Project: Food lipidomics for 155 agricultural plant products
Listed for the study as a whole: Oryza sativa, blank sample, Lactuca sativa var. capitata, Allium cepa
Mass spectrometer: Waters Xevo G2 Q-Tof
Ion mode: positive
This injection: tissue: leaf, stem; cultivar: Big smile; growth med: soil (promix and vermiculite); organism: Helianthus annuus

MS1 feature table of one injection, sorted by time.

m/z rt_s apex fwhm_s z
717.444 730 3.7e2 7 -
391.288 731 9.6e2 1 -
241.194 731 6.3e2 2 -
698.487 731 7.3e2 1 -
575.517 731 5.3e2 1 -
695.456 731 5.0e2 3 -
778.544 731 3.3e2 2 -
712.488 731 8.1e2 1 -
688.498 731 4.2e2 3 -
715.504 732 4.5e2 3 -
129.099 732 3.4e2 2 -
690.502 732 1.2e3 6 -
716.522 732 5.8e2 3 -
691.522 732 5.2e2 3 -
410.393 732 3.8e2 2 -
171.149 732 3.8e2 2 -
893.543 732 3.7e2 5 -
714.507 733 1.3e3 17 -
695.463 733 7.0e2 3 1
125.105 733 6.0e2 2 -
149.927 733 5.0e2 2 -
780.558 733 4.3e2 2 -
392.285 733 6.6e2 3 -
575.507 733 3.4e2 2 -
894.554 734 4.4e2 2 -
190.955 734 6.6e2 2 -
970.953 734 5.0e2 4 -
715.511 734 4.7e2 3 -
971.929 734 1.1e3 2 -
139.123 734 3.4e2 4 -
409.379 735 4.9e2 4 -
713.491 735 3.6e2 5 -
971.952 735 1.1e3 4 -
690.508 736 1.6e3 9 1
970.935 736 1.1e3 2 -
169.133 736 6.7e2 4 -
190.958 736 6.4e2 4 -
893.554 736 5.1e2 2 -
118.086 736 3.6e2 2 -
716.525 736 4.4e2 2 -
125.109 736 3.3e2 2 -
129.102 737 5.7e2 8 -
692.519 737 3.4e2 3 -
111.093 737 5.2e2 3 -
167.032 737 7.5e2 3 -
147.933 737 7.2e2 2 -
871.587 737 5.8e2 2 -
691.496 737 3.8e2 2 -
970.926 738 9.8e2 3 -
695.467 738 5.9e2 2 -
758.562 738 4.6e2 2 -
409.385 738 3.7e2 3 -
170.129 738 1.1e3 15 1
712.489 738 9.4e2 6 -
713.501 738 7.0e2 4 -
149.936 738 4.2e2 2 -
575.521 738 3.6e2 2 -
188.957 738 8.4e2 12 -
125.105 738 4.1e2 1 -
893.542 738 3.4e2 8 -
1365.306 738 3.5e2 3 -
712.499 739 4.9e2 2 -
392.293 739 4.0e2 2 -
536.435 739 4.4e2 2 -
535.428 739 4.0e2 4 -
872.592 740 4.9e2 2 -
279.164 740 4.6e2 3 -
695.462 740 5.9e2 3 1
190.954 740 5.7e2 2 -
207.158 740 4.4e2 2 -
536.419 741 4.3e2 2 -
111.094 741 3.8e2 2 -
409.385 741 4.6e2 3 -
697.471 741 3.3e2 5 -
691.508 741 4.7e2 3 -
715.505 741 4.5e2 2 -
970.946 742 4.0e2 2 -
688.501 742 4.5e2 3 -
717.432 743 4.8e2 1 -
758.551 743 4.2e2 1 -
673.480 743 3.3e2 1 1
871.578 743 5.5e2 1 -
125.104 743 4.1e2 2 -
971.917 743 3.7e2 2 -
536.448 743 3.5e2 2 -
688.488 743 5.6e2 2 -
697.481 743 4.6e2 5 -
151.121 743 3.6e2 1 -
391.283 743 1.5e3 4 -
149.023 743 9.0e2 22 -
691.523 743 6.0e2 2 -
170.135 743 4.8e2 2 -
909.903 743 3.8e2 1 -
718.529 743 3.3e2 3 -
780.540 744 3.7e2 2 -
149.931 744 1.2e3 5 -
691.489 744 5.6e2 1 -
139.124 744 4.3e2 3 -
118.088 744 4.2e2 1 -
279.163 744 4.0e2 3 -
207.154 744 3.7e2 2 -
391.290 744 1.3e3 2 -
241.197 744 5.3e2 1 -
125.109 745 3.7e2 5 -
713.499 745 3.4e2 2 -
128.105 745 3.4e2 3 -
409.378 745 4.2e2 2 -
149.026 745 9.0e2 1 -
114.091 745 3.2e2 5 -
190.948 745 3.3e2 2 -
908.878 745 3.2e2 4 -
716.516 746 4.5e2 6 -
151.121 746 4.1e2 2 -
188.957 746 8.4e2 3 -
190.958 746 9.4e2 5 -
209.079 747 5.2e2 2 -
717.457 747 4.1e2 2 -
535.425 747 3.6e2 6 -
712.483 747 7.0e2 4 -
575.499 747 5.3e2 3 -
673.480 747 3.7e2 2 -
691.508 748 5.6e2 4 -
688.489 748 7.8e2 6 -
188.962 748 6.0e2 2 -
207.160 748 4.1e2 2 -
715.511 748 6.9e2 3 -
279.157 748 4.6e2 5 -
170.130 748 1.1e3 7 -
893.530 749 4.3e2 2 -
693.449 749 3.4e2 2 -
188.955 749 7.4e2 3 -
872.577 749 4.9e2 4 -
893.545 750 4.2e2 3 -
167.030 750 4.1e2 3 -
871.572 750 5.2e2 6 -
719.461 750 3.4e2 4 -
697.472 750 3.4e2 3 -
1320.250 750 4.7e2 2 -
149.024 751 9.3e2 8 -
692.509 751 5.1e2 2 -
169.133 751 8.0e2 3 -
536.438 751 3.4e2 2 -
714.458 751 4.5e2 2 -
690.506 752 1.3e3 11 -
695.448 752 4.5e2 3 -
139.123 752 4.1e2 2 -
279.160 752 3.9e2 3 -
188.959 752 8.4e2 3 -
241.204 752 5.4e2 6 -
198.157 752 3.3e2 2 -
688.496 752 5.9e2 4 -
219.181 752 3.6e2 2 -
338.342 752 3.5e2 5 -
170.127 752 1.1e3 4 -
111.091 752 5.4e2 7 -
392.290 752 4.3e2 9 -
716.523 752 4.1e2 2 -
129.102 753 4.5e2 2 -
697.485 753 3.8e2 3 -
695.461 753 8.6e2 3 -
188.958 754 7.8e2 8 -
149.932 754 8.3e2 3 -
130.050 754 3.8e2 2 -
717.452 754 4.3e2 7 -
167.031 754 4.2e2 2 -
872.573 755 5.8e2 1 -
716.532 755 4.5e2 2 1
965.828 755 3.6e2 1 -
279.164 755 3.4e2 3 -
871.583 755 3.9e2 2 -
199.170 755 3.7e2 5 -
279.156 756 5.8e2 2 -
714.504 756 1.2e3 7 -
190.958 756 9.7e2 7 -
713.492 756 6.6e2 5 -
118.090 756 4.8e2 2 -
170.128 757 1.0e3 2 -
712.483 757 8.1e2 6 -
688.481 757 5.8e2 3 -
125.105 757 3.6e2 3 -
710.474 757 3.6e2 5 -
714.514 757 1.2e3 2 -
149.022 757 7.6e2 4 -
719.465 757 3.3e2 2 -
691.506 758 6.2e2 2 -
183.152 758 3.5e2 3 -
170.133 758 5.9e2 2 -
170.128 758 9.0e2 4 -
695.473 758 8.8e2 2 -
719.453 758 5.2e2 2 -
692.517 759 4.2e2 2 1
717.530 759 3.7e2 2 -
149.021 759 6.5e2 1 -
717.445 759 4.4e2 5 -
536.421 759 4.3e2 1 -
716.510 759 5.1e2 1 -
673.475 760 4.4e2 2 -
756.558 760 3.4e2 1 -
712.500 760 8.1e2 3 1
691.518 760 5.6e2 3 -
169.131 760 4.9e2 5 -
128.107 760 3.8e2 5 -
710.487 761 5.8e2 2 -
118.084 762 5.4e2 6 -
688.493 762 8.0e2 8 -
188.954 762 4.1e2 4 -
696.446 762 3.3e2 2 -
872.615 762 3.3e2 2 -
714.506 763 1.6e3 5 1
713.494 763 6.7e2 3 -
241.199 763 5.3e2 2 -
149.929 763 1.1e3 13 -
715.504 763 7.7e2 3 -
697.484 763 5.1e2 7 -
691.500 764 6.6e2 4 -
715.455 764 5.5e2 2 -
118.087 764 4.6e2 2 -
719.462 764 5.4e2 5 -
149.931 764 9.5e2 7 -
170.128 764 9.3e2 8 -
676.482 764 3.3e2 1 -
714.493 765 1.4e3 6 -
712.490 765 1.3e3 7 -
695.456 765 1.0e3 5 -
697.472 765 4.5e2 4 -
714.517 765 1.2e3 2 -
710.474 765 5.5e2 4 -
691.508 766 9.6e2 7 -
688.483 766 7.8e2 8 -
111.087 766 5.6e2 2 -
716.518 766 7.4e2 9 -
717.438 766 6.0e2 5 -
692.493 766 5.2e2 4 -
391.280 767 5.0e2 2 -
118.087 767 5.4e2 4 -
710.485 767 4.2e2 4 -
717.526 768 4.9e2 2 -
696.482 768 5.1e2 2 -
188.957 768 9.6e2 5 -
149.023 768 5.7e2 2 -
688.498 769 8.1e2 4 1
713.490 769 7.6e2 2 -
575.495 769 4.2e2 4 -
716.528 769 7.9e2 2 -
712.486 769 1.6e3 3 -
715.493 769 5.7e2 2 -
695.473 770 6.3e2 3 -
719.461 770 4.6e2 2 -
241.202 770 4.4e2 1 -
692.534 770 6.4e2 3 -
710.471 771 6.9e2 3 -
118.086 771 4.8e2 2 -
576.498 771 3.8e2 2 -
715.516 771 7.1e2 2 -
190.951 771 5.3e2 2 -
575.505 771 4.0e2 3 -
765.524 771 3.9e2 2 -
573.489 771 3.7e2 3 -
713.495 772 3.6e2 2 -
234.052 772 7.9e2 2 -
149.930 772 1.2e3 4 -
692.521 773 3.4e2 2 -
575.493 774 4.7e2 2 -
391.284 774 4.2e2 2 -
219.089 774 3.5e2 3 -
712.484 775 1.1e3 3 -
714.513 775 1.0e3 3 -
170.127 775 6.8e2 3 -
713.495 776 6.5e2 2 -
714.501 776 9.1e2 4 -
144.979 776 3.8e2 2 -
169.131 776 3.8e2 3 -
695.467 777 3.3e2 2 -
188.956 777 5.1e2 2 -
170.131 778 5.9e2 2 -
712.485 778 6.8e2 4 -
207.159 778 5.5e2 1 -
129.100 778 4.5e2 1 -
688.512 778 3.7e2 3 -
146.979 779 4.7e2 2 -
200.060 780 5.7e2 3 -
170.128 780 5.4e2 5 -
188.957 780 5.7e2 3 -
714.479 781 3.7e2 5 -
190.954 782 5.7e2 2 -
712.495 784 7.7e2 5 -
146.979 784 4.2e2 5 -
200.062 784 4.0e2 5 -
688.495 784 4.0e2 2 -
714.503 786 4.5e2 1 -
200.058 786 3.3e2 5 -
205.071 786 4.2e2 2 -
170.130 786 3.6e2 3 -
190.959 787 7.5e2 3 -
171.147 787 3.4e2 3 -
118.090 787 4.0e2 1 -
147.930 789 7.6e2 3 -
118.087 790 5.7e2 3 -
149.931 791 9.1e2 7 -
170.135 791 3.8e2 2 -
149.935 792 4.8e2 2 -
171.145 792 3.3e2 3 -
170.130 792 4.5e2 2 -
690.521 793 3.3e2 2 -
188.959 794 7.7e2 18 -
690.503 795 4.7e2 4 -
103.956 796 5.1e2 8 -
170.126 796 5.5e2 2 -
196.999 798 3.4e2 2 -
118.087 798 4.0e2 5 -
190.958 800 7.1e2 4 -
118.085 802 5.4e2 8 -
190.963 803 5.5e2 1 -
147.932 803 8.5e2 14 -
1276.044 803 3.9e2 2 -
105.956 803 3.5e2 5 -
188.962 803 4.4e2 4 -
146.979 805 1.6e3 2 -
190.958 807 6.9e2 5 -
170.129 807 4.8e2 6 -
147.985 807 3.5e2 2 -
129.102 807 6.8e2 2 -
147.936 808 5.1e2 2 -
103.956 810 6.6e2 9 -
149.930 811 5.9e2 3 -
169.082 811 3.2e2 2 -
190.960 811 5.9e2 6 -
170.130 812 9.2e2 1 -
149.933 813 6.8e2 4 -
190.956 813 6.7e2 2 -
188.958 815 7.0e2 11 -
149.931 817 1.2e3 3 -
190.957 817 4.7e2 2 -
118.086 819 9.2e2 2 -
188.958 819 6.7e2 3 -
147.929 821 6.2e2 1 -
118.086 823 4.1e2 3 -
105.955 823 3.6e2 2 -
714.494 823 4.4e2 2 -
118.092 823 4.8e2 2 -
103.956 824 4.1e2 7 -
190.957 824 5.4e2 3 -
118.088 825 4.1e2 1 -
188.961 825 4.6e2 3 -
190.962 827 5.3e2 5 -
188.959 830 7.2e2 3 -
182.986 830 4.2e2 1 -
391.291 830 3.7e2 1 -
171.148 831 5.4e2 1 -
170.132 832 5.2e2 3 -
149.933 834 7.5e2 11 -
188.962 834 5.2e2 3 -
197.004 835 3.5e2 3 -
190.959 835 6.3e2 8 -
170.135 837 3.4e2 3 -
190.962 838 7.3e2 3 -
118.087 839 5.5e2 3 -
279.094 839 4.3e2 2 -
197.006 839 4.3e2 2 -
171.154 840 4.2e2 2 -
170.129 842 8.6e2 2 -
118.086 842 5.7e2 6 -
182.984 844 3.4e2 2 -
171.142 845 4.1e2 1 -
170.127 846 4.0e2 3 -
190.958 846 6.4e2 3 -
190.955 848 4.9e2 2 -
170.131 848 5.8e2 7 -
188.962 849 5.3e2 4 -
171.151 850 4.2e2 1 -
103.954 850 7.4e2 1 -
149.932 851 8.4e2 15 -
144.987 852 1.5e3 3 -
197.004 853 3.4e2 2 -
118.088 856 5.0e2 3 -
188.963 858 6.2e2 2 -
241.200 858 3.3e2 1 -
170.131 858 5.1e2 6 -
147.933 859 9.7e2 10 -
190.959 859 6.1e2 2 -
182.989 860 3.3e2 2 -
188.959 860 8.0e2 5 -
190.955 860 6.0e2 2 -
149.936 861 7.1e2 2 -
171.150 862 3.5e2 1 -
147.935 864 6.1e2 2 -
105.953 864 3.9e2 1 -
155.973 864 4.2e2 2 -
170.128 865 3.5e2 2 -
391.287 866 3.4e2 2 -
188.959 866 6.7e2 3 -
188.956 867 7.6e2 2 -
171.147 867 4.6e2 2 -
190.959 867 6.5e2 5 -
103.955 867 3.4e2 2 -
